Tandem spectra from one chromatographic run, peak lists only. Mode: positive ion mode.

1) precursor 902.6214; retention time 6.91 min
mass	117.085	180.067	186.120	302.203	302.708	433.301	795.561	900.146	900.604	902.620
I(rel)	538	369	807	388	608	458	518	737	588	10000

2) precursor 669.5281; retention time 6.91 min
mass	269.248	339.228	365.135	537.338	601.486	643.589	666.448	667.302	667.516	669.525
I(rel)	312	530	303	312	360	379	350	341	388	10000

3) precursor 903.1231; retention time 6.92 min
mass	175.131	244.166	273.187	505.341	622.423	900.139	900.841	901.151	901.610	903.125
I(rel)	456	242	491	235	299	612	285	548	1339	10000

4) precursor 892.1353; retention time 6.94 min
mass	117.088	186.122	233.175	244.169	273.187	302.209	389.260	505.330	679.457	888.608
I(rel)	5864	4756	3296	4424	7300	10000	4070	3694	3584	3340

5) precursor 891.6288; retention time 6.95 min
mass	115.071	117.089	175.132	186.123	233.173	244.166	273.184	302.206	447.306	679.468
I(rel)	4219	7124	6548	10000	4521	8135	7480	5947	5479	5669

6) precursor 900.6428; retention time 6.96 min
mass	206.138	233.169	291.224	302.208	483.367	621.415	679.466	737.510	738.506	897.677
I(rel)	5732	6267	6132	5997	5067	5997	7466	10000	5467	6132

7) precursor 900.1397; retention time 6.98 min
mass	99.069	117.088	175.140	273.182	389.254	625.821	737.494	897.698	898.190	900.146
I(rel)	2677	3309	2183	2325	5000	2254	3875	3029	2535	10000

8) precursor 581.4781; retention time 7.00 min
mass	169.127	263.234	279.141	299.260	411.341	558.020	564.525	579.302	579.555	581.475
I(rel)	778	759	669	687	742	1049	977	651	723	10000

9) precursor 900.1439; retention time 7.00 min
mass	175.127	233.173	360.247	505.336	563.370	579.105	621.426	795.535	864.626	900.141
I(rel)	3267	3267	4556	5146	3267	3267	3564	5049	3367	10000

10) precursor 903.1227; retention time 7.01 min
mass	157.102	302.205	360.255	505.346	899.636	900.135	900.645	900.693	901.181	903.122
I(rel)	235	271	365	288	412	453	706	623	400	10000

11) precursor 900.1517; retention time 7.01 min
mass	87.039	175.089	302.716	339.713	347.194	505.331	561.354	621.419	737.499	738.503
I(rel)	2773	3025	2605	2688	2688	3445	2856	3948	10000	2939

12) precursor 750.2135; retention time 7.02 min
mass	99.078	108.080	117.087	137.101	175.134	195.149	233.172	244.164	291.211	737.504
I(rel)	4712	2666	10000	5288	5068	2400	3911	3423	2800	3423

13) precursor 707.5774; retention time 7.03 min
mass	147.094	195.145	255.232	363.389	365.140	366.139	465.374	622.035	705.914	707.582
I(rel)	984	1120	1229	956	7241	1858	901	956	1229	10000

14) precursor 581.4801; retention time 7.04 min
mass	173.083	189.114	411.358	412.366	413.384	414.385	527.421	558.013	579.375	581.476
I(rel)	382	410	1598	1147	478	505	683	587	437	10000

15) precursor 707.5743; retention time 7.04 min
mass	107.080	190.107	234.828	239.235	337.109	365.139	366.143	386.257	673.554	707.580
I(rel)	601	649	938	914	1298	7334	1058	673	649	10000

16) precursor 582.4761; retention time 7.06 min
mass	108.083	125.093	262.248	341.091	395.370	411.364	412.360	507.208	558.037	582.478
I(rel)	2066	1736	1859	1364	2438	4875	1901	1405	2811	10000

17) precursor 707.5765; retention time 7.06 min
mass	117.087	141.064	141.093	227.206	365.137	366.141	471.178	704.509	705.509	707.577
I(rel)	1335	1125	864	969	5156	1519	864	1754	942	10000

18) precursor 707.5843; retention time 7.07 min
mass	123.024	149.092	211.043	263.021	365.134	366.140	388.124	683.420	705.497	707.583
I(rel)	719	697	697	676	2832	1198	654	741	850	10000

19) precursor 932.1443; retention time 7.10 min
mass	139.069	186.123	389.257	563.907	621.419	861.788	929.122	929.666	930.641	932.143
I(rel)	473	577	681	473	740	577	562	1804	2219	10000

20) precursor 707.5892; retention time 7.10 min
mass	167.043	309.280	355.278	365.135	366.138	471.379	549.418	659.440	704.483	707.583
I(rel)	492	510	562	4131	545	756	668	527	527	10000

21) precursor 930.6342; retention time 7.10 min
mass	295.149	302.219	331.214	373.348	554.366	667.959	679.462	923.969	928.723	930.636
I(rel)	3057	2314	2561	2561	2561	2231	2148	2727	2893	10000

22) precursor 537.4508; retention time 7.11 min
mass	117.954	137.056	151.152	254.253	281.276	282.280	408.791	471.799	489.808	537.452
I(rel)	664	684	723	703	664	703	645	840	2109	10000

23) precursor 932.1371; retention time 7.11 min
mass	342.741	680.453	854.591	867.870	911.620	929.209	929.667	930.154	930.633	932.144
I(rel)	650	669	707	631	650	612	1108	898	3020	10000

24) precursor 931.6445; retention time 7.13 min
mass	176.145	186.137	302.215	679.482	859.573	928.193	928.532	929.172	929.657	931.643
I(rel)	578	468	495	701	536	536	578	757	1705	10000

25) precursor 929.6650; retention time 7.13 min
mass	159.143	331.708	362.688	448.298	563.376	583.412	621.429	679.450	911.634	929.668
I(rel)	6611	5254	5083	5762	8813	6440	5591	6948	5425	10000

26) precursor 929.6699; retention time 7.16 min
mass	115.068	157.100	186.125	506.718	563.377	737.511	795.581	824.041	885.328	929.661
I(rel)	2603	4246	5889	2534	2671	3767	2397	2466	2671	10000

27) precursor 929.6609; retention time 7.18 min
mass	157.100	273.184	373.100	563.378	564.359	680.449	737.478	795.545	804.045	929.674
I(rel)	7292	6236	5531	4117	4117	4352	5531	6472	3999	10000

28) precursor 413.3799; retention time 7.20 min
mass	97.061	109.061	137.132	229.167	270.930	307.282	367.262	393.353	395.367	413.382
I(rel)	1351	856	811	698	743	969	811	698	811	10000

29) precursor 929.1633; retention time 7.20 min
mass	99.076	101.095	157.117	371.102	505.347	563.389	737.484	854.593	927.166	929.169
I(rel)	4407	3135	3389	3052	3645	4407	5083	2966	3135	10000

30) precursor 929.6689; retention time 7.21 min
mass	165.122	186.123	358.329	389.248	447.287	505.337	563.383	621.419	927.764	929.676
I(rel)	2847	3577	2913	4238	3046	3377	4437	3773	2913	10000

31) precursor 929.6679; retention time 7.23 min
mass	221.155	244.166	270.714	356.047	360.257	505.328	563.388	679.461	680.462	929.662
I(rel)	3401	5402	3801	4201	4399	3801	4702	5899	5099	10000

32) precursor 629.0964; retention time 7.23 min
mass	87.041	108.080	157.089	158.120	310.186	496.320	625.484	626.501	627.514	629.096
I(rel)	1415	2062	1354	1538	1415	1138	1661	1908	1108	10000

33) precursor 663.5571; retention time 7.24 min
mass	169.080	438.320	495.268	496.271	551.334	552.320	607.400	608.399	628.024	663.553
I(rel)	674	767	1976	907	1418	977	1047	2233	674	10000

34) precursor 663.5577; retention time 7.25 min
mass	207.015	298.165	383.148	495.264	551.333	552.332	595.958	607.385	608.394	663.555
I(rel)	494	537	649	2189	1554	1074	508	2020	1102	10000

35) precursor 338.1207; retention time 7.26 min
mass	97.059	127.156	149.063	179.987	199.026	205.111	222.984	260.913	268.279	276.033
I(rel)	6154	9746	9231	6154	7177	6923	10000	6669	10000	7692

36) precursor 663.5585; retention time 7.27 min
mass	195.104	253.849	327.300	495.268	496.277	551.329	552.327	607.396	608.403	663.549
I(rel)	473	388	400	1299	850	1044	631	801	668	10000

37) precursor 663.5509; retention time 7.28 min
mass	251.241	351.184	376.091	393.256	495.269	551.340	577.306	607.390	608.381	663.557
I(rel)	417	395	507	383	767	631	428	1037	530	10000

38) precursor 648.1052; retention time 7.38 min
mass	81.063	233.178	247.827	337.105	338.114	349.256	363.913	367.370	587.547	648.103
I(rel)	571	925	748	10000	1083	807	689	610	670	5610

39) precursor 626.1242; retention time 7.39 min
mass	212.914	227.924	244.926	245.936	289.943	540.000	541.004	622.028	623.030	624.034
I(rel)	367	435	316	728	291	282	602	1177	10000	1914

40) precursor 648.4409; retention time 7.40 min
mass	87.040	117.086	137.101	233.174	337.104	338.104	410.206	644.537	645.594	648.439
I(rel)	853	644	547	822	10000	886	547	531	531	6875

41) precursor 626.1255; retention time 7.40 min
mass	117.087	245.935	246.923	247.928	478.989	539.998	541.012	622.029	623.033	624.033
I(rel)	326	541	427	414	313	450	501	1487	10000	1609

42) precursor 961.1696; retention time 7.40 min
mass	302.209	448.282	673.988	679.478	907.331	922.361	957.865	958.660	959.652	961.169
I(rel)	605	587	570	743	484	553	570	743	1244	10000

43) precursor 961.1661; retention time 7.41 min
mass	415.226	447.324	563.396	853.582	952.979	955.612	958.239	958.697	959.659	961.161
I(rel)	405	520	462	390	593	462	535	492	1243	10000

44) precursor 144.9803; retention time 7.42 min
mass	121.963	122.966	123.962	131.958	144.980
I(rel)	10000	208	318	1434	3113

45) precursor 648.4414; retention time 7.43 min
mass	87.041	232.115	237.066	337.105	338.097	344.897	364.248	426.099	645.590	648.439
I(rel)	452	496	481	5467	773	539	481	467	496	10000

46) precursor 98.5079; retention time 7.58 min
mass	77.993	82.997	86.003	87.000	87.997	89.961	90.946	96.005	97.006
I(rel)	1332	1954	680	10000	963	623	1982	8979	1304

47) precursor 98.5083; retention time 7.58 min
mass	77.993	86.878	87.000	88.003	89.960	90.946	95.006	95.979	96.006	97.007
I(rel)	320	306	9819	1254	306	641	418	599	10000	1240

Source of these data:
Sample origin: Homo sapiens
Acquired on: maXis
Material: skin
Clinical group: healthy
Project: DrugMetabolism
MassIVE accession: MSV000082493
